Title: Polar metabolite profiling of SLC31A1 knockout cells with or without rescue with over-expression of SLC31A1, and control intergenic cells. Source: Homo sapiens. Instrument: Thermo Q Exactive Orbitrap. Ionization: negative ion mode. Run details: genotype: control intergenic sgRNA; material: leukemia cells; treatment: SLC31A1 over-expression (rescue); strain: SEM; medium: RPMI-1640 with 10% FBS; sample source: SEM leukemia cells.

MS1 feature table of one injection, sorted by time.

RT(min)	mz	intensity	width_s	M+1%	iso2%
5.68	80.965	3.2e6	24	-	-
5.68	76.970	2.2e6	19	-	-
5.68	136.040	1.8e6	32	-	-
5.68	225.034	1.5e6	14	-	-
5.68	494.890	1.4e6	16	-	-
5.68	399.960	7.6e5	8	-	-
5.71	122.025	1.3e6	48	-	-
5.71	108.004	1.2e6	19	-	-
5.71	495.893	8.5e5	3	-	-
5.71	432.920	6.2e5	8	-	-
5.71	237.067	5.9e5	6	-	-
5.72	343.967	1.0e6	11	-	-
5.72	247.027	8.8e5	35	-	-
5.73	394.916	1.1e6	11	-	-
5.73	166.015	1.1e6	38	-	-
5.73	139.023	9.9e5	10	-	-
5.73	169.008	7.1e5	8	-	-
5.73	168.012	5.5e5	6	-	-
5.73	394.884	5.2e5	6	-	-
5.73	291.009	3.6e5	6	-	-
5.76	84.332	1.8e6	51	-	-
5.76	176.056	1.3e6	51	-	-
5.76	126.986	1.2e6	30	-	-
5.76	275.029	8.8e5	5	-	-
5.76	295.885	6.9e5	8	-	-
5.76	472.944	6.1e5	3	-	-
5.76	394.893	5.7e5	3	-	-
5.78	247.011	8.8e5	41	-	-
5.78	161.036	2.1e6	41	-	-
5.78	255.233	1.6e6	29	-	-
5.78	95.980	1.6e6	16	-	-
5.78	426.955	1.3e6	73	-	-
5.78	150.002	7.2e5	13	-	-
5.78	274.006	6.7e5	8	-	-
5.78	147.030	5.9e5	6	-	-
5.78	272.039	5.1e5	3	-	-
5.78	283.264	4.2e5	21	-	-
5.81	395.046	5.3e5	8	-	-
5.81	84.443	5.0e5	10	-	-
5.84	275.028	7.3e5	5	-	-
5.84	395.030	5.6e5	5	-	-
5.84	318.036	5.1e5	6	-	-
5.84	123.994	4.6e5	6	-	-
5.84	394.778	3.5e5	8	-	-
5.86	278.013	9.7e5	38	-	-
5.86	761.967	3.0e6	52	30	-
5.86	394.923	1.4e6	8	-	-
5.86	154.996	1.3e6	10	-	-
5.86	172.958	1.0e6	16	-	-
5.86	211.010	9.0e5	13	-	-
5.86	307.003	8.5e5	6	-	-
5.86	200.026	7.7e5	13	-	-
5.86	583.015	7.5e5	6	-	-
5.86	87.996	7.4e5	8	-	-
5.86	184.961	6.1e5	21	-	-
5.86	292.965	4.5e5	8	-	-
5.86	306.971	4.3e5	13	-	-
5.86	418.942	4.3e5	5	-	-
5.86	399.960	3.7e5	8	-	-
5.89	106.041	8.1e5	16	-	-
5.89	156.001	6.6e5	11	-	-
5.89	155.046	6.4e5	13	-	-
5.89	229.010	3.4e5	8	-	-
5.92	245.030	1.7e6	23	-	-
5.92	237.125	8.7e5	6	-	-
5.92	349.014	5.0e5	14	-	-
5.92	293.024	3.5e5	11	-	-
5.92	425.989	3.5e5	8	-	-
5.92	287.923	3.2e5	16	-	-
5.94	213.982	1.3e6	75	-	-
5.94	275.001	1.2e6	12	-	-
5.94	780.948	1.1e6	48	-	-
5.94	274.998	1.1e6	31	-	-
5.94	394.751	6.8e5	7	-	-
5.94	394.908	6.8e5	8	-	-
5.94	171.988	5.7e5	22	-	-
5.94	84.443	5.2e5	25	-	-
5.94	271.045	5.1e5	10	-	-
5.94	480.072	4.7e5	16	-	-
5.94	291.008	4.1e5	19	-	-
5.94	410.960	3.8e5	5	-	-
5.94	152.985	3.5e5	10	-	-
5.94	303.045	3.3e5	10	-	-
5.94	247.020	3.1e5	5	-	-
5.97	200.998	2.8e6	86	-	-
5.97	169.008	6.3e5	32	-	-
5.97	109.041	4.8e5	38	-	-
5.97	80.890	4.0e5	25	-	-
6.00	168.012	4.7e5	17	-	-
6.00	216.030	4.4e5	10	-	-
6.00	154.981	3.4e5	8	-	-
6.00	88.988	3.4e5	8	-	-
6.00	363.024	3.2e5	6	-	-
6.02	362.970	1.0e6	25	-	-
6.02	153.991	6.5e5	10	-	-
6.02	116.072	4.2e5	14	-	-
6.02	185.987	4.1e5	11	-	-
6.02	136.101	3.2e5	8	-	-
6.02	349.980	3.2e5	5	-	-
6.05	80.780	1.4e6	17	-	-
6.05	218.028	1.4e6	38	-	-
6.05	317.044	1.3e6	37	-	-
6.05	80.778	1.1e6	32	-	-
6.05	154.996	8.5e5	10	-	-
6.05	730.995	5.1e5	17	-	-
6.05	122.007	4.9e5	29	-	-
6.05	156.001	4.7e5	24	-	-
6.05	80.891	4.2e5	22	-	-
6.05	167.994	3.5e5	19	-	-
6.08	384.976	1.7e6	30	-	-
6.08	246.018	1.6e6	34	-	-
6.08	594.981	9.2e5	32	-	-
6.08	154.003	6.8e5	8	-	-
6.08	586.983	6.7e5	17	-	-
6.08	83.025	5.9e5	35	-	-
6.08	211.018	4.7e5	21	-	-
6.08	394.885	3.8e5	8	-	-
6.08	410.960	3.7e5	8	-	-
6.08	275.033	3.6e5	13	-	-
6.10	187.022	1.6e6	38	-	-
6.10	216.993	4.9e5	17	-	-
6.10	395.023	4.5e5	10	-	-
6.10	434.128	4.0e5	24	-	-
6.10	123.902	3.7e5	10	-	-
6.10	112.004	3.7e5	8	-	-
6.13	395.169	5.5e5	4	-	-
6.13	274.993	5.1e5	6	-	-
6.13	89.026	4.9e5	14	-	-
6.13	125.036	4.0e5	14	-	-
6.13	95.014	3.4e5	6	-	-
6.15	198.041	3.7e5	6	-	-
6.15	199.991	3.4e5	8	-	-
6.15	277.990	3.1e5	13	-	-
6.17	593.978	3.4e6	36	-	-
6.18	729.996	1.7e6	32	-	-
6.18	80.780	1.4e6	16	-	-
6.18	462.918	7.1e5	31	-	-
6.18	84.444	4.7e5	22	-	-
6.18	155.046	3.9e5	11	-	-
6.18	122.001	3.7e5	10	-	-
6.18	88.988	3.5e5	8	-	-
6.18	307.004	3.2e5	6	-	-
6.21	464.005	1.4e6	22	26	-
6.21	297.883	6.8e5	12	-	-
6.21	561.987	5.3e5	15	-	-
6.21	440.971	4.9e5	13	-	-
6.23	583.015	1.3e6	4	-	-
6.23	261.042	1.2e6	5	-	-
6.23	551.043	7.6e5	4	-	-
6.23	274.075	7.3e5	4	-	-
6.23	115.021	6.0e5	25	-	-
6.23	245.972	5.1e5	5	-	-
6.23	311.995	4.5e5	21	-	-
6.23	595.975	4.1e5	25	-	-
6.23	98.025	3.9e5	14	-	-
6.23	156.996	3.9e5	6	-	-
6.23	394.901	3.8e5	8	-	-
6.23	394.878	3.5e5	6	-	-
6.23	152.035	3.2e5	10	-	-
6.23	242.982	3.1e5	5	-	-
6.26	154.996	5.7e5	13	-	-
6.26	275.029	5.6e5	6	-	-
6.26	149.995	3.3e5	10	-	-
6.29	294.180	5.3e5	6	-	-
6.29	134.047	5.0e5	11	-	-
6.29	164.072	3.1e5	10	-	-
6.31	338.957	3.5e5	5	-	-
6.31	802.930	3.4e5	21	-	-
6.34	157.062	1.3e6	13	-	-
6.34	101.025	3.1e5	6	-	-
6.37	203.083	2.8e6	19	-	-
6.37	148.044	1.9e6	25	-	-
6.37	303.974	1.2e6	3	-	-
6.37	352.972	1.1e6	3	-	-
6.37	230.990	8.7e5	10	-	-
6.37	196.979	8.6e5	10	-	-
6.37	627.946	6.8e5	37	-	-
6.37	395.995	6.0e5	6	-	-
6.37	395.053	6.0e5	10	-	-
6.37	87.996	4.2e5	13	-	-
6.37	379.007	3.8e5	6	-	-
6.37	154.963	3.3e5	6	-	-
6.39	396.934	4.6e5	14	-	-
6.39	301.020	4.5e5	10	-	-
6.39	518.949	3.6e5	12	-	-
6.39	394.876	3.5e5	6	-	-
6.42	87.885	1.8e6	10	-	-
6.42	394.923	7.5e5	11	-	-
6.42	231.982	7.1e5	8	-	-
6.42	89.027	7.0e5	8	-	-
6.42	795.937	4.1e5	6	-	-
6.42	107.991	4.1e5	10	-	-
6.42	204.086	3.2e5	11	-	-
6.45	154.058	2.4e6	24	-	-
6.45	394.758	6.0e5	17	-	-
6.47	157.123	4.2e5	17	-	-
6.50	211.018	3.2e5	16	-	-
6.52	626.953	1.1e6	44	-	-
6.52	458.903	3.1e6	69	-	-
6.52	169.008	4.7e5	32	-	-
